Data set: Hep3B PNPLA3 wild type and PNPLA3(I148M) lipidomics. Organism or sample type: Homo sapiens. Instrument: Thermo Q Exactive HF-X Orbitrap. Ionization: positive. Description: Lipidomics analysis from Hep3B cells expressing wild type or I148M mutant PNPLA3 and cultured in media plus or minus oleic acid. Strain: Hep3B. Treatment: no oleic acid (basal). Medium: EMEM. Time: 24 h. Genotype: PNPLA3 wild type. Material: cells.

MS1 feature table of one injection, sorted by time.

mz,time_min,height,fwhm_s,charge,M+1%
282.2790,20.54,1.2e6,17,-,-
628.4996,20.54,9.8e5,7,-,-
565.5152,20.55,6.4e6,8,1,32
1605.4816,20.55,2.7e6,4,-,-
867.7846,20.55,2.2e6,5,-,-
666.6585,20.55,1.8e6,23,-,-
204.0977,20.55,7.9e5,5,-,-
1002.8478,20.56,5.9e6,4,1,55
832.6864,20.56,1.5e6,5,-,-
679.6338,20.56,7.2e5,5,-,-
1005.8622,20.58,5.8e6,8,1,58
893.7565,20.58,4.5e6,6,-,-
723.6007,20.58,4.4e6,19,-,-
1771.5673,20.58,3.9e6,13,1,124
983.8038,20.58,3.8e6,4,1,83
746.6588,20.58,2.8e6,21,1,49
1797.5841,20.58,2.3e6,9,1,131
614.4833,20.58,1.9e6,21,-,-
1823.6021,20.58,1.6e6,5,1,155
759.6725,20.58,1.5e6,14,-,-
880.7443,20.58,1.5e6,5,-,-
707.6061,20.58,1.1e6,6,-,-
615.5345,20.58,1.1e6,6,-,-
964.9102,20.58,1.0e6,5,-,-
973.7611,20.59,5.2e6,5,1,74
1008.8563,20.59,4.6e6,5,1,75
1887.6286,20.59,3.0e6,5,1,119
679.5659,20.59,2.2e6,5,1,69
994.8758,20.59,1.7e6,4,-,-
945.2842,20.59,1.5e6,4,-,-
238.4609,20.59,7.2e5,4,-,-
1862.6200,20.61,2.8e6,5,1,85
935.8046,20.61,2.4e6,5,1,56
944.2932,20.61,2.3e6,4,-,-
961.4877,20.61,2.1e6,4,-,-
419.3152,20.61,1.1e6,16,-,-
912.8739,20.61,1.1e6,5,-,-
919.7701,20.61,1.1e6,4,-,-
653.5501,20.63,5.0e6,5,1,50
947.7446,20.63,4.3e6,4,1,67
